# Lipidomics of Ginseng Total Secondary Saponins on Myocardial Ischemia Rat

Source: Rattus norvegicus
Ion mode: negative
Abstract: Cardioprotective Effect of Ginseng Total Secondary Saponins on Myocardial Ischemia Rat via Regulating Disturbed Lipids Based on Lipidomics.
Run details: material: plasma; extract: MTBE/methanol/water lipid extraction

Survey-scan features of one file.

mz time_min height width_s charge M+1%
682.636 13.95 4.5e3 4 - -
794.651 13.95 4.3e3 5 - -
743.653 13.95 3.0e3 5 - -
742.501 13.97 3.0e3 27 - -
737.642 13.99 4.9e3 7 - -
877.697 13.99 4.0e3 7 1 67
710.623 13.99 3.9e3 5 - -
904.717 13.99 3.1e3 7 1 59
744.424 13.99 1.4e3 8 - -
695.766 13.99 1.2e3 4 - -
830.612 14.01 1.1e4 7 1 43
955.713 14.01 7.1e3 8 1 66
776.544 14.01 7.0e3 7 1 44
942.816 14.01 5.1e3 5 - -
769.586 14.01 4.9e3 5 - -
820.584 14.01 4.5e3 7 - -
742.566 14.01 4.3e3 7 - -
695.666 14.01 3.2e3 5 - -
755.627 14.01 2.2e3 5 - -
836.562 14.01 1.9e3 23 - -
694.379 14.01 1.5e3 4 - -
694.893 14.01 1.5e3 5 - -
832.665 14.01 1.4e3 12 - -
694.933 14.01 9.8e2 5 - -
648.632 14.03 8.3e3 7 1 39
778.598 14.03 6.0e3 7 - -
779.614 14.03 4.9e3 5 - -
738.663 14.03 4.7e3 9 - -
747.567 14.03 3.2e3 62 - -
884.723 14.05 5.3e3 7 1 45
1012.778 14.05 4.0e3 9 1 87
836.565 14.06 2.3e3 20 - -
830.594 14.08 9.1e3 73 - -
855.580 14.08 1.5e3 19 - -
886.556 14.10 3.3e3 26 - -
1025.166 14.10 2.9e3 19 - -
1100.188 14.12 2.3e3 8 1 96
1027.165 14.12 1.6e3 8 - -
837.565 14.12 1.3e3 11 - -
828.582 14.12 1.3e3 17 - -
1089.246 14.14 7.9e3 5 1 101
1139.287 14.14 7.3e3 4 1 68
1138.286 14.14 6.1e3 5 - -
697.656 14.14 5.6e3 7 1 30
549.636 14.14 5.0e3 4 - -
879.598 14.14 2.0e3 14 - -
1101.344 14.14 1.9e3 5 - -
1101.320 14.14 1.2e3 7 - -
803.565 14.15 5.1e3 73 - -
805.411 14.15 2.2e3 21 - -
1100.360 14.15 1.1e3 4 - -
766.612 14.19 2.3e3 7 - -
766.693 14.19 2.0e3 5 - -
965.199 14.21 8.3e3 7 1 91
747.663 14.21 4.4e3 5 1 56
836.566 14.21 1.5e3 14 - -
1015.796 14.23 2.6e3 11 - -
878.594 14.23 2.5e3 39 - -
966.664 14.23 2.3e3 16 - -
1012.728 14.26 2.9e3 7 - -
922.582 14.28 2.6e3 10 - -
717.478 14.30 1.4e3 16 - -
1014.793 14.32 4.5e3 10 - -
601.393 14.32 1.9e3 12 - -
941.640 14.35 2.1e3 8 - -
680.657 14.37 2.6e3 8 - -
568.363 14.37 2.0e3 40 - -
739.658 14.41 3.3e3 5 - -
712.638 14.43 3.3e3 5 - -
790.655 14.43 2.2e3 4 - -
927.682 14.43 1.2e3 7 - -
418.293 14.45 1.3e3 19 - -
831.660 14.45 1.2e3 9 - -
898.582 14.46 2.4e3 8 - -
988.728 14.48 3.6e3 8 - -
828.581 14.48 1.3e3 11 - -
850.562 14.54 3.6e3 65 - -
610.419 14.54 1.8e3 30 - -
855.662 14.56 1.3e3 12 - -
894.548 14.59 3.2e3 30 - -
1173.252 14.63 7.2e3 8 1 81
1163.266 14.63 4.2e3 3 - -
985.799 14.63 3.6e3 8 - -
1165.266 14.63 3.6e3 5 1 107
905.579 14.63 2.3e3 36 - -
1192.285 14.65 3.4e3 5 - -
868.741 14.66 9.8e3 7 1 59
781.463 14.66 1.7e3 5 - -
829.559 14.70 2.9e3 14 - -
833.647 14.74 3.4e3 7 - -
951.678 14.74 1.0e3 23 - -
828.571 14.76 1.8e3 8 - -
745.485 14.76 1.4e3 10 - -
792.494 14.76 1.0e3 8 - -
964.728 14.77 7.5e3 8 1 66
805.581 14.77 1.8e3 31 - -
937.709 14.79 4.9e3 5 1 53
947.736 14.79 3.8e3 5 - -
922.583 14.81 2.0e3 5 - -
990.744 14.83 3.1e3 8 - -
897.777 14.92 2.2e3 5 - -
707.555 14.94 2.4e3 12 - -
940.728 15.01 8.5e3 7 1 46
923.737 15.03 3.9e3 5 - -
418.293 15.03 1.4e3 24 - -
714.478 15.05 5.4e3 11 - -
741.497 15.05 2.5e3 10 - -
898.581 15.05 1.8e3 10 - -
610.419 15.07 2.1e3 12 - -
1013.830 15.10 9.8e3 7 1 42
853.579 15.10 6.5e3 10 - -
715.472 15.10 5.5e3 12 1 33
894.549 15.10 2.2e3 9 - -
940.648 15.10 1.8e3 9 - -
851.565 15.10 1.5e3 20 - -
740.493 15.12 8.5e3 10 - -
896.773 15.12 2.9e3 8 - -
966.743 15.14 4.5e3 14 1 73
939.723 15.17 3.8e3 8 - -
568.363 15.17 1.8e3 15 - -
949.754 15.19 3.6e3 11 1 64
899.736 15.23 8.4e3 7 1 68
916.727 15.23 5.3e3 10 1 62
889.708 15.25 4.5e3 8 - -
942.743 15.28 2.5e3 12 - -
976.837 15.34 6.8e3 9 1 66
894.548 15.36 2.8e3 32 - -
950.821 15.36 2.4e3 10 - -
858.681 15.39 2.2e3 15 - -
745.485 15.39 1.8e3 11 - -
939.645 15.43 4.0e3 24 - -
922.583 15.43 1.5e3 11 - -
418.294 15.43 1.2e3 15 - -
829.560 15.47 3.0e3 22 - -
600.390 15.54 3.3e3 14 - -
827.563 15.56 1.1e4 26 - -
828.555 15.56 8.4e3 16 - -
854.580 15.56 3.8e3 19 - -
976.837 15.58 5.2e3 9 1 86
1119.911 15.58 2.6e3 10 - -
830.563 15.59 1.1e3 7 - -
853.579 15.61 9.5e3 24 - -
627.410 15.63 1.8e3 10 - -
505.333 15.65 2.3e3 24 - -
610.420 15.72 2.1e3 10 - -
918.743 15.74 7.3e3 8 1 55
891.723 15.74 5.4e3 5 1 77
901.752 15.76 5.5e3 7 1 49
898.581 15.76 2.2e3 39 - -
944.758 15.79 2.5e3 10 - -
951.679 15.83 1.8e3 16 - -
968.824 15.87 4.9e3 9 - -
1046.840 15.89 2.7e3 4 - -
995.841 15.89 2.5e3 10 - -
745.484 15.89 1.7e3 11 - -
969.827 15.92 3.5e3 8 1 45
942.806 15.92 2.1e3 7 - -
781.463 16.03 1.4e3 5 - -
713.456 16.05 8.6e2 9 - -
954.851 16.09 3.2e3 11 1 87
792.495 16.09 2.1e3 22 - -
837.570 16.09 8.5e2 8 - -
742.500 16.10 2.3e3 11 - -
855.582 16.10 2.2e3 7 - -
1095.910 16.14 3.9e3 10 - -
995.843 16.16 3.3e3 5 1 62
1121.924 16.16 2.9e3 16 1 94
952.837 16.18 8.3e3 11 1 55
1046.841 16.18 1.5e3 8 - -
1004.868 16.20 2.7e3 5 - -
878.593 16.20 1.7e3 42 - -
1096.913 16.21 2.8e3 9 - -
860.696 16.21 1.4e3 9 - -
942.852 16.45 2.2e3 7 - -
951.680 16.47 1.7e3 16 - -
555.304 16.50 1.4e3 7 - -
966.853 16.52 1.1e4 10 1 61
970.840 16.52 8.1e3 10 1 81
830.562 16.52 1.9e3 25 - -
997.858 16.54 9.2e3 8 1 56
1048.856 16.54 4.4e3 7 - -
568.363 16.58 1.2e3 17 - -
610.420 16.63 2.0e3 23 - -
905.579 16.67 2.8e3 16 - -
836.568 16.67 2.0e3 27 - -
930.852 16.71 3.5e3 11 1 66
966.664 16.74 1.5e3 8 - -
941.639 16.76 1.9e3 9 - -
747.565 16.76 1.9e3 7 - -
956.868 16.81 8.5e3 10 1 56
980.839 16.81 2.7e3 11 1 70
1123.941 16.83 6.8e3 11 1 86
970.839 16.83 4.7e3 11 - -
601.393 16.83 1.5e3 11 - -
994.884 16.85 7.4e3 11 1 70
997.858 16.85 4.8e3 10 1 59
1097.925 16.87 3.9e3 8 - -
555.305 16.89 1.8e3 7 - -
850.561 16.89 1.8e3 20 - -
830.563 16.91 1.6e3 13 - -
